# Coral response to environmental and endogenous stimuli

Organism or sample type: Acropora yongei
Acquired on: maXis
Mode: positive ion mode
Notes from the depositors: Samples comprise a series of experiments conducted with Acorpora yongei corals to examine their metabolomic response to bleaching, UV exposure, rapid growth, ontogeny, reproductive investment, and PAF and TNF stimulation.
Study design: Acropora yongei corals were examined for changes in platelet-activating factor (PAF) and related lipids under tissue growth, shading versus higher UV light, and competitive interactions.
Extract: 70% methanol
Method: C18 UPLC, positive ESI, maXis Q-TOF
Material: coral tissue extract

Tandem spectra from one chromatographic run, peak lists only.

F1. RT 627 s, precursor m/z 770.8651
[135.005:7],
[153.050:6],
[158.964:20],
[184.074:69],
[185.080:6],
[226.953:100],
[227.957:7],
[284.909:6],
[294.941:11],
[295.941:6],
[336.950:6],
[362.933:49],
[362.981:6],
[363.945:6],
[410.168:6],
[430.919:18],
[431.927:9],
[489.868:6],
[493.146:6],
[496.178:7],
[498.904:5],
[646.488:5]

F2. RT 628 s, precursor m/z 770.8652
[125.000:7],
[158.960:6],
[184.075:59],
[185.079:8],
[197.813:6],
[200.943:7],
[226.953:100],
[227.956:8],
[243.940:6],
[259.944:7],
[294.935:8],
[362.925:36],
[363.923:7],
[364.933:9],
[409.200:6],
[413.268:10],
[430.911:35],
[432.945:7],
[434.665:7],
[566.893:6],
[737.989:7],
[768.585:8]

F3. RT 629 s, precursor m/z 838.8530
[90.981:8],
[103.015:13],
[158.964:12],
[226.955:59],
[241.104:9],
[270.976:9],
[294.939:24],
[351.183:9],
[362.927:53],
[364.931:10],
[397.212:9],
[404.928:9],
[430.915:100],
[432.924:11],
[498.905:13],
[499.906:10],
[564.413:9],
[566.192:11],
[566.894:11],
[567.898:10],
[634.883:20],
[718.890:10]

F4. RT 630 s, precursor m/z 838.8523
[129.986:14],
[158.964:21],
[174.931:12],
[184.071:11],
[226.954:79],
[294.941:25],
[314.999:11],
[362.928:100],
[377.972:12],
[430.913:87],
[431.921:22],
[436.866:11],
[469.340:11],
[498.898:18],
[511.917:11],
[542.869:11],
[555.315:14],
[566.893:24],
[570.885:12],
[575.330:11],
[603.829:15],
[702.907:11]

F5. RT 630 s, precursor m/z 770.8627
[125.002:13],
[160.964:14],
[184.077:49],
[226.953:91],
[227.948:12],
[294.946:14],
[362.928:100],
[397.283:14],
[404.914:13],
[430.915:45],
[431.920:15],
[472.913:13],
[498.900:93],
[566.891:28],
[566.933:12],
[611.304:14],
[634.883:14],
[661.843:14],
[702.871:13],
[708.776:13],
[767.086:13],
[768.589:20]

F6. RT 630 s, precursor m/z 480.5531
[129.990:3],
[179.104:7],
[216.929:7],
[218.921:7],
[228.231:5],
[230.070:8],
[242.280:7],
[256.264:13],
[277.105:8],
[295.143:5],
[301.146:6],
[309.240:3],
[309.884:4],
[312.725:3],
[322.885:6],
[331.119:8],
[334.849:6],
[343.225:4],
[363.158:5],
[372.164:4],
[383.299:8],
[480.548:100]

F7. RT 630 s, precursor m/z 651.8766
[107.970:18],
[135.005:30],
[158.966:40],
[159.070:21],
[212.134:17],
[214.118:19],
[226.952:100],
[227.964:22],
[270.977:19],
[294.938:22],
[311.017:17],
[311.928:19],
[320.191:21],
[364.916:19],
[398.859:17],
[420.860:19],
[428.051:16],
[452.829:16],
[562.344:22],
[566.377:16],
[582.878:18],
[606.056:16]

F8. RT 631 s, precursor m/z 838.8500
[158.967:28],
[193.083:18],
[200.953:15],
[226.952:98],
[227.955:12],
[228.954:13],
[265.966:12],
[294.939:14],
[362.927:100],
[379.018:12],
[389.307:15],
[430.916:99],
[430.959:15],
[431.915:29],
[472.905:21],
[498.904:43],
[500.916:15],
[502.863:14],
[578.869:12],
[638.809:15],
[778.851:12],
[820.686:12]

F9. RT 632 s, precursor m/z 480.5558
[208.943:8],
[210.939:10],
[226.952:10],
[228.232:24],
[228.283:15],
[230.066:8],
[230.933:19],
[238.882:6],
[241.296:15],
[242.283:11],
[243.120:13],
[249.112:10],
[256.296:25],
[301.154:10],
[343.027:8],
[343.127:12],
[351.195:10],
[390.298:13],
[421.187:7],
[421.874:10],
[478.277:8],
[480.549:100]

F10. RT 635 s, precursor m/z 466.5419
[135.005:61],
[158.966:100],
[164.926:47],
[222.911:39],
[226.958:35],
[242.286:44],
[277.181:35],
[295.324:44],
[312.320:36],
[312.894:53],
[321.228:46],
[329.239:35],
[330.885:37],
[334.295:36],
[335.180:52],
[365.239:36],
[371.162:37],
[387.177:50],
[422.065:38],
[426.447:36],
[461.689:41],
[464.305:38]

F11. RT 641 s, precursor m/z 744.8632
[90.981:17],
[135.012:19],
[153.015:20],
[158.970:18],
[200.954:64],
[226.951:54],
[265.959:17],
[270.978:39],
[271.122:17],
[328.095:19],
[333.957:18],
[336.927:100],
[363.177:21],
[366.884:18],
[397.335:20],
[401.898:17],
[404.921:50],
[406.949:18],
[472.895:44],
[487.817:19],
[540.900:18],
[621.374:21]

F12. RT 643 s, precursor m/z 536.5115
[94.063:13],
[95.094:13],
[105.072:25],
[119.087:12],
[121.103:12],
[129.992:21],
[147.113:14],
[197.975:11],
[226.951:19],
[228.962:11],
[250.256:20],
[256.263:18],
[262.253:100],
[263.259:25],
[264.283:13],
[280.265:77],
[281.264:13],
[298.924:12],
[385.167:10],
[518.480:12],
[533.363:11],
[534.558:11]

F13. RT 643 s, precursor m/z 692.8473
[135.008:22],
[158.963:15],
[177.067:15],
[200.951:15],
[216.924:40],
[218.923:17],
[226.951:100],
[227.960:18],
[284.934:15],
[286.957:19],
[336.921:22],
[354.894:26],
[362.937:15],
[430.958:19],
[442.889:22],
[475.885:18],
[553.042:17],
[558.486:29],
[559.493:51],
[560.494:15],
[690.493:20],
[690.598:28]

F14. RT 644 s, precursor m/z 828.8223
[133.135:18],
[135.006:17],
[176.998:16],
[216.920:38],
[226.952:100],
[271.990:18],
[295.874:18],
[336.937:18],
[362.924:23],
[366.894:19],
[379.915:16],
[420.889:45],
[422.886:17],
[430.919:18],
[474.922:18],
[491.902:19],
[556.895:17],
[558.907:16],
[569.799:15],
[677.869:21],
[678.885:16],
[825.668:16]

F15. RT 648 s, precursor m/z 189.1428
[106.064:5],
[117.075:14],
[118.969:16],
[119.063:15],
[131.071:13],
[133.090:11],
[134.098:100],
[134.128:14],
[135.098:16],
[146.099:14],
[148.111:18],
[149.121:42],
[150.125:11],
[150.969:7],
[158.094:10],
[159.093:11],
[160.103:13],
[170.086:10],
[173.115:14],
[174.119:16],
[175.095:10],
[189.139:14]

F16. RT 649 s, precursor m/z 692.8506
[108.951:15],
[135.012:14],
[158.970:15],
[200.952:31],
[216.925:55],
[218.921:14],
[226.954:100],
[228.958:13],
[267.973:18],
[284.993:13],
[294.941:25],
[306.953:14],
[352.900:23],
[353.909:14],
[366.897:14],
[404.923:14],
[406.136:13],
[413.274:13],
[430.908:14],
[488.927:16],
[689.462:22],
[690.351:15]

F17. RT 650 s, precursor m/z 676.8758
[90.979:14],
[129.986:11],
[158.963:18],
[200.955:100],
[201.960:10],
[233.113:12],
[239.963:9],
[265.964:16],
[268.961:10],
[270.976:47],
[271.983:11],
[301.212:10],
[336.927:26],
[336.961:10],
[338.937:9],
[404.908:11],
[426.846:9],
[430.918:9],
[459.247:12],
[494.561:10],
[528.828:9],
[632.667:9]

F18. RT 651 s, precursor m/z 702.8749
[71.950:5],
[135.001:5],
[158.966:13],
[159.968:4],
[226.953:100],
[227.954:10],
[228.953:4],
[294.937:19],
[309.233:4],
[321.203:4],
[331.141:4],
[362.926:24],
[363.932:4],
[396.887:5],
[429.919:5],
[430.919:19],
[431.926:7],
[432.912:5],
[498.907:4],
[567.382:6],
[659.439:4],
[699.482:6]

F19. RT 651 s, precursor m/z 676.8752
[129.990:15],
[135.007:24],
[158.965:31],
[165.062:13],
[197.981:14],
[200.954:100],
[221.126:16],
[226.953:40],
[228.953:13],
[243.931:16],
[265.964:30],
[268.949:13],
[270.981:44],
[294.942:34],
[336.929:68],
[378.917:14],
[404.908:14],
[408.902:13],
[438.907:13],
[488.855:16],
[509.179:13],
[570.866:15]

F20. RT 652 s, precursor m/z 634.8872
[135.003:4],
[158.966:30],
[216.920:4],
[226.953:100],
[227.957:5],
[228.959:9],
[294.941:6],
[362.931:13],
[430.912:4],
[598.419:5]

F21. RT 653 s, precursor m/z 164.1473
[103.939:10],
[107.076:9],
[117.075:7],
[118.971:9],
[119.064:9],
[120.081:24],
[121.088:9],
[122.056:10],
[132.073:8],
[133.085:6],
[134.098:100],
[135.106:82],
[135.141:9],
[136.109:15],
[136.922:7],
[138.093:6],
[146.096:9],
[148.114:25],
[149.121:26],
[150.129:8],
[162.130:9],
[164.146:20]

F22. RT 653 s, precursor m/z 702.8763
[135.005:8],
[158.965:8],
[200.952:5],
[205.118:5],
[226.954:100],
[227.959:10],
[294.943:25],
[296.993:6],
[304.965:4],
[343.038:5],
[343.152:6],
[354.961:4],
[362.930:30],
[366.310:4],
[398.864:5],
[430.911:9],
[440.949:5],
[473.892:4],
[498.902:7],
[541.470:5],
[645.516:5],
[699.678:5]

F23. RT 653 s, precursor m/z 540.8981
[129.986:15],
[135.008:15],
[197.990:16],
[200.954:100],
[201.954:14],
[202.954:16],
[226.956:19],
[251.233:15],
[263.131:15],
[270.977:27],
[291.167:16],
[301.164:20],
[311.014:17],
[336.925:47],
[337.941:16],
[404.915:41],
[405.914:14],
[406.965:26],
[411.321:16],
[420.893:16],
[539.323:17],
[539.361:17]

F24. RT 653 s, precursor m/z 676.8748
[135.003:18],
[200.955:53],
[201.958:24],
[226.950:33],
[230.930:30],
[242.925:17],
[265.966:17],
[266.960:20],
[268.972:24],
[270.981:54],
[273.016:19],
[287.093:17],
[294.944:22],
[336.929:78],
[337.921:20],
[338.959:19],
[404.856:20],
[404.916:100],
[472.908:47],
[472.946:35],
[540.902:17],
[609.889:21]

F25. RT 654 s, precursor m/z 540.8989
[129.991:17],
[135.002:50],
[136.010:15],
[141.962:12],
[158.964:12],
[161.017:13],
[174.950:11],
[197.987:14],
[200.955:100],
[201.952:11],
[224.096:12],
[226.952:25],
[227.961:12],
[265.963:12],
[268.974:11],
[273.168:20],
[339.109:12],
[351.188:14],
[378.918:13],
[422.844:15],
[507.216:11],
[538.336:20]

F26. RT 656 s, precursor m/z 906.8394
[135.012:10],
[158.963:15],
[226.954:49],
[243.943:10],
[294.716:9],
[362.925:83],
[364.935:12],
[403.216:11],
[404.912:10],
[423.281:9],
[430.915:100],
[431.921:13],
[432.928:9],
[469.931:10],
[487.008:9],
[498.908:19],
[499.897:17],
[500.901:14],
[515.897:9],
[566.886:22],
[733.849:11],
[738.763:10]

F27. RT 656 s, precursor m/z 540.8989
[54.063:11],
[129.993:16],
[132.984:9],
[135.004:72],
[136.005:11],
[158.967:14],
[183.070:11],
[196.095:11],
[200.953:100],
[226.950:10],
[242.937:10],
[265.966:15],
[268.941:9],
[268.963:11],
[270.982:33],
[313.197:9],
[362.931:11],
[420.857:12],
[471.330:8],
[488.270:14],
[537.605:10],
[538.325:16]

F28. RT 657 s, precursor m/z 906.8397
[158.964:41],
[226.950:51],
[226.994:22],
[270.974:15],
[294.940:29],
[362.931:65],
[363.938:19],
[406.969:18],
[418.060:14],
[420.885:15],
[423.043:16],
[430.917:100],
[433.367:15],
[465.220:16],
[498.908:45],
[499.904:14],
[533.341:17],
[566.889:27],
[567.892:20],
[572.504:20],
[716.837:15],
[788.885:17]

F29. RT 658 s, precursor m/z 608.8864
[135.008:23],
[158.964:10],
[159.966:11],
[167.037:14],
[200.955:100],
[226.954:18],
[251.133:15],
[263.134:11],
[265.964:18],
[268.961:10],
[270.980:18],
[295.034:9],
[311.931:25],
[334.857:11],
[336.930:20],
[337.940:11],
[343.153:10],
[343.182:11],
[412.828:11],
[524.322:10],
[540.462:9],
[606.435:12]

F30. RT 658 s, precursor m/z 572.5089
[135.005:11],
[158.963:12],
[174.953:13],
[179.113:15],
[200.952:12],
[216.915:13],
[226.951:11],
[230.961:12],
[231.103:13],
[244.983:12],
[277.209:13],
[302.201:13],
[303.209:11],
[363.019:12],
[382.272:11],
[390.849:12],
[436.864:12],
[439.330:17],
[482.807:13],
[487.313:11],
[503.422:10],
[572.500:100]

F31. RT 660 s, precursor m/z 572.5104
[107.968:17],
[135.005:11],
[158.962:15],
[162.944:10],
[178.985:11],
[226.952:24],
[235.132:10],
[242.925:13],
[243.950:15],
[255.978:11],
[264.000:11],
[265.956:16],
[291.242:11],
[293.116:11],
[298.923:16],
[303.888:11],
[315.837:11],
[418.846:10],
[488.864:10],
[541.841:14],
[570.316:11],
[572.503:100]

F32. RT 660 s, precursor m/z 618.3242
[226.958:18],
[230.936:12],
[279.120:11],
[280.985:12],
[311.291:11],
[315.059:40],
[317.063:20],
[333.069:29],
[335.070:28],
[343.056:11],
[435.255:12],
[441.108:12],
[451.877:11],
[519.679:19],
[521.222:100],
[522.228:56],
[523.225:49],
[524.232:18],
[548.798:14],
[553.325:12],
[577.285:26],
[615.229:14]

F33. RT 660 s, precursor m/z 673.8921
[129.990:23],
[130.991:18],
[158.969:17],
[187.118:16],
[200.953:100],
[201.952:14],
[226.954:33],
[265.968:48],
[270.981:14],
[294.952:15],
[314.996:14],
[333.943:13],
[336.929:47],
[337.935:16],
[363.929:13],
[379.917:13],
[404.917:30],
[408.875:13],
[430.910:17],
[471.378:13],
[514.840:15],
[619.268:25]

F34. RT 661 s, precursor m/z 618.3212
[122.986:17],
[125.941:20],
[143.999:16],
[159.038:17],
[176.954:16],
[191.064:15],
[226.950:30],
[235.135:15],
[242.925:18],
[289.912:14],
[315.055:24],
[327.213:18],
[333.070:30],
[334.071:23],
[394.879:23],
[404.896:16],
[521.221:100],
[522.227:33],
[523.234:75],
[530.844:20],
[557.485:16],
[582.902:15]

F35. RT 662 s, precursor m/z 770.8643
[90.987:7],
[107.968:6],
[158.966:8],
[176.972:5],
[184.075:14],
[224.975:5],
[226.952:100],
[227.962:6],
[229.173:5],
[294.942:17],
[311.010:5],
[362.930:62],
[384.044:5],
[430.912:24],
[431.911:7],
[494.605:5],
[498.894:7],
[551.813:5],
[565.870:6],
[566.903:5],
[675.583:6],
[768.592:6]

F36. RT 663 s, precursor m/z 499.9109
[90.978:16],
[91.982:8],
[145.080:8],
[158.966:100],
[159.974:6],
[165.059:9],
[226.952:67],
[228.953:7],
[230.924:8],
[247.068:9],
[252.879:7],
[264.048:7],
[294.940:13],
[420.815:6],
[445.360:6],
[457.278:7],
[458.300:8],
[461.257:6],
[480.294:6],
[495.552:7],
[497.570:19],
[498.236:8]

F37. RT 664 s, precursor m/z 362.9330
[130.968:22],
[147.118:15],
[158.965:100],
[159.973:20],
[179.146:23],
[180.987:16],
[226.950:36],
[230.057:12],
[232.165:13],
[240.060:24],
[241.058:18],
[307.262:17],
[348.165:15],
[361.253:19]

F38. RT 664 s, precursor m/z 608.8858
[158.966:17],
[200.954:46],
[218.918:11],
[226.952:25],
[237.110:9],
[249.143:8],
[265.963:27],
[268.941:23],
[270.978:21],
[333.964:10],
[336.929:100],
[337.927:16],
[362.927:13],
[379.913:9],
[402.932:9],
[404.919:25],
[405.922:9],
[406.954:11],
[451.022:10],
[465.249:9],
[472.905:21],
[606.516:9]

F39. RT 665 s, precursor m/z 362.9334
[90.976:43],
[121.104:21],
[122.981:24],
[158.964:100],
[160.974:11],
[161.110:15],
[179.142:24],
[226.952:33],
[230.057:33],
[232.063:15],
[242.051:15],
[244.009:13],
[271.093:14],
[344.233:18],
[361.225:22]

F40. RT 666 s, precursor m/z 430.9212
[86.990:9],
[90.979:10],
[135.003:8],
[158.966:100],
[159.973:7],
[161.179:5],
[162.100:5],
[209.076:6],
[226.952:63],
[297.158:7],
[309.126:12],
[311.301:8],
[313.307:10],
[363.182:8],
[365.096:7],
[382.300:8],
[428.333:9],
[429.289:9],
[429.317:15]

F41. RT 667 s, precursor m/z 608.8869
[106.953:10],
[132.989:10],
[135.007:12],
[200.955:100],
[202.952:8],
[203.994:8],
[226.953:29],
[230.934:8],
[233.177:11],
[265.149:12],
[265.965:15],
[266.964:15],
[267.159:9],
[268.941:15],
[270.978:32],
[336.926:24],
[341.158:9],
[378.918:10],
[404.922:9],
[449.356:8],
[488.843:8],
[501.353:8]

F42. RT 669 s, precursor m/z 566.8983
[90.977:5],
[137.061:4],
[140.968:5],
[158.966:45],
[226.952:100],
[227.953:4],
[282.295:5],
[294.870:4],
[294.938:10],
[362.937:5],
[420.845:5]

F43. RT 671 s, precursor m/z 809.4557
[134.999:27],
[140.961:26],
[150.130:61],
[158.963:31],
[200.954:25],
[226.952:100],
[227.954:26],
[244.976:24],
[329.256:27],
[334.954:26],
[336.925:73],
[402.939:24],
[404.925:64],
[430.909:23],
[472.898:25],
[472.910:32],
[488.308:30],
[494.564:25],
[540.899:23],
[602.821:30],
[666.853:25],
[806.598:32]

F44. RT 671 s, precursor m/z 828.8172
[158.965:41],
[200.953:45],
[201.951:14],
[226.954:100],
[336.935:18],
[352.899:42],
[354.893:14],
[355.031:15],
[362.926:34],
[420.891:35],
[422.886:25],
[423.010:16],
[430.917:27],
[473.899:14],
[487.948:14],
[489.880:14],
[493.945:19],
[507.128:17],
[556.861:21],
[558.847:16],
[639.874:14],
[816.567:15]

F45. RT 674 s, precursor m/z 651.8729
[75.074:19],
[129.988:13],
[200.953:17],
[226.954:100],
[242.930:29],
[242.962:12],
[243.942:21],
[244.979:18],
[265.139:13],
[313.894:13],
[326.946:12],
[362.929:13],
[366.900:20],
[398.876:13],
[399.878:14],
[416.868:12],
[447.900:12],
[448.945:13],
[522.895:15],
[556.841:15],
[627.830:14],
[648.948:17]

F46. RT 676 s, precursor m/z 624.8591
[91.982:15],
[129.986:27],
[135.006:28],
[158.968:16],
[200.955:23],
[216.925:80],
[219.030:13],
[226.952:100],
[266.960:17],
[270.976:22],
[283.258:17],
[284.915:15],
[298.917:27],
[336.933:19],
[340.363:21],
[352.895:28],
[366.919:15],
[420.970:13],
[421.150:14],
[464.327:16],
[502.871:27],
[621.414:15]

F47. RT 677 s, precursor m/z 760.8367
[135.006:20],
[200.956:15],
[218.918:17],
[226.952:100],
[230.930:13],
[270.971:13],
[294.945:13],
[352.895:35],
[353.903:13],
[354.895:16],
[362.927:19],
[366.892:13],
[400.312:15],
[406.950:14],
[420.097:13],
[420.880:17],
[422.883:26],
[435.026:12],
[480.910:15],
[686.814:13],
[748.837:14],
[757.523:14]

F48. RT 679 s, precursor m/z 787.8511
[158.966:23],
[226.953:100],
[235.135:19],
[270.977:21],
[310.940:15],
[312.971:17],
[325.878:16],
[362.932:15],
[378.920:24],
[379.919:26],
[380.957:21],
[406.909:15],
[427.327:16],
[446.905:17],
[447.899:33],
[459.891:16],
[582.868:16],
[720.796:18],
[783.071:16],
[785.596:18],
[785.635:18],
[786.282:15]

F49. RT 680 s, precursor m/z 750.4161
[90.977:17],
[135.007:15],
[137.012:15],
[138.067:20],
[158.965:41],
[171.003:15],
[226.952:40],
[285.930:14],
[338.936:32],
[362.927:25],
[387.115:14],
[410.860:17],
[550.332:16],
[634.861:17],
[709.381:100],
[709.869:16],
[710.383:91],
[711.381:59],
[712.374:14],
[712.857:15],
[745.850:14],
[747.405:15]

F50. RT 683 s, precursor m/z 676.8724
[158.968:24],
[200.955:52],
[202.961:19],
[226.952:39],
[228.962:17],
[243.943:18],
[250.177:18],
[265.962:43],
[270.978:26],
[284.972:24],
[297.174:20],
[336.928:100],
[401.935:21],
[404.914:67],
[430.914:19],
[472.900:64],
[474.945:45],
[540.889:28],
[608.331:19],
[617.545:19],
[670.809:18],
[673.376:17]

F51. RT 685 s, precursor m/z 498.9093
[90.973:6],
[158.965:100],
[226.953:37],
[227.964:4],
[230.931:5],
[327.137:5],
[341.171:5],
[354.121:6],
[383.198:4],
[495.568:9],
[496.266:4],
[496.572:23]

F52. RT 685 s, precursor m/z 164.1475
[91.053:9],
[94.078:10],
[105.055:8],
[107.083:6],
[120.082:20],
[121.090:18],
[130.072:7],
[133.077:7],
[134.063:8],
[134.099:64],
[135.039:7],
[135.106:100],
[136.082:7],
[136.110:5],
[137.040:6],
[146.101:7],
[147.089:5],
[148.115:20],
[149.124:23],
[150.138:6],
[162.102:10],
[164.145:13]

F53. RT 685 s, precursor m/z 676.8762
[107.970:16],
[121.060:14],
[129.988:15],
[158.968:18],
[200.955:32],
[210.944:19],
[226.950:74],
[265.967:27],
[268.977:14],
[270.979:44],
[336.927:100],
[337.937:17],
[338.968:15],
[362.932:27],
[404.916:68],
[405.915:31],
[430.913:22],
[471.922:18],
[472.903:43],
[474.919:20],
[474.943:22],
[600.850:19]

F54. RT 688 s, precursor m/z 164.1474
[91.059:10],
[107.083:10],
[118.066:8],
[120.081:22],
[121.089:5],
[122.098:8],
[131.073:8],
[132.085:9],
[133.088:6],
[134.100:57],
[135.106:100],
[136.111:18],
[137.085:6],
[146.104:8],
[147.092:7],
[148.113:17],
[149.119:21],
[162.124:11],
[164.144:13]

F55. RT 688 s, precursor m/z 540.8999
[90.983:13],
[129.991:13],
[135.008:23],
[135.999:9],
[158.961:10],
[197.970:12],
[200.954:100],
[201.958:10],
[203.994:13],
[221.974:8],
[226.953:29],
[227.955:10],
[266.984:10],
[268.964:8],
[269.997:8],
[270.981:7],
[293.147:10],
[353.186:8],
[360.990:12],
[504.821:13],
[505.823:12],
[538.595:9]

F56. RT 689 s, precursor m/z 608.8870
[129.995:10],
[158.965:11],
[200.955:100],
[226.956:31],
[249.163:12],
[265.966:28],
[270.978:39],
[284.308:10],
[294.954:13],
[321.198:11],
[336.928:92],
[337.933:15],
[339.161:11],
[401.936:13],
[404.909:25],
[405.935:11],
[406.955:19],
[472.901:15],
[473.915:11],
[566.829:11],
[605.344:15],
[606.443:12]

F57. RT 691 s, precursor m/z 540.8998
[135.009:9],
[158.964:17],
[177.121:13],
[197.979:12],
[200.955:100],
[201.955:10],
[202.993:14],
[227.949:9],
[242.929:12],
[265.965:22],
[268.951:9],
[268.962:14],
[270.974:34],
[271.987:11],
[336.928:36],
[349.263:10],
[404.923:10],
[405.919:10],
[406.950:10],
[429.281:11],
[451.514:12],
[466.841:10]

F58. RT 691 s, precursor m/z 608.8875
[103.044:11],
[129.989:9],
[132.992:8],
[135.007:11],
[158.964:20],
[200.956:100],
[216.930:8],
[226.954:12],
[227.958:8],
[265.964:8],
[267.062:9],
[268.938:13],
[270.979:22],
[324.114:8],
[336.921:10],
[368.913:8],
[379.030:8],
[430.920:8],
[471.168:9],
[496.321:8],
[516.853:8],
[539.362:8]

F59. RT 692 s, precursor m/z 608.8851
[123.048:14],
[135.003:17],
[187.059:12],
[200.953:100],
[202.958:13],
[226.952:29],
[230.937:13],
[265.963:32],
[268.948:12],
[270.986:28],
[277.182:13],
[336.930:73],
[338.937:12],
[362.930:15],
[404.916:27],
[406.954:14],
[409.004:12],
[447.935:12],
[450.094:13],
[476.174:12],
[568.336:12],
[570.863:14]

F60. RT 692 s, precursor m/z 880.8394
[158.967:34],
[158.986:17],
[175.952:17],
[226.952:100],
[235.132:16],
[265.972:17],
[336.931:33],
[362.933:49],
[378.933:19],
[404.918:38],
[405.911:21],
[430.926:18],
[472.907:68],
[474.948:21],
[474.994:20],
[540.896:34],
[604.878:18],
[647.845:18],
[676.993:19],
[705.270:17],
[787.837:16],
[790.598:18]

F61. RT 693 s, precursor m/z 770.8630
[117.030:5],
[158.966:6],
[184.076:8],
[214.964:5],
[226.953:100],
[227.950:4],
[269.192:4],
[294.937:9],
[295.944:5],
[353.058:4],
[362.927:46],
[430.910:26],
[431.917:4],
[495.552:4],
[498.912:8],
[507.851:4],
[576.190:4]

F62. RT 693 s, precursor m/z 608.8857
[129.989:17],
[135.002:30],
[140.956:16],
[158.967:26],
[197.983:19],
[200.952:100],
[226.955:35],
[237.107:16],
[239.956:12],
[244.958:11],
[265.960:26],
[266.963:12],
[268.937:12],
[270.976:45],
[294.943:14],
[298.913:23],
[336.930:31],
[378.913:16],
[446.903:11],
[509.175:16],
[605.419:12],
[608.886:13]

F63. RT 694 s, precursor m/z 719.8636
[158.965:32],
[200.956:21],
[226.950:100],
[228.950:17],
[233.116:16],
[243.933:18],
[243.953:29],
[265.961:15],
[270.966:18],
[295.150:19],
[310.924:33],
[312.039:15],
[336.926:23],
[354.896:15],
[362.932:25],
[378.912:27],
[378.959:17],
[379.917:18],
[420.842:20],
[448.935:28],
[484.841:15],
[717.402:18]
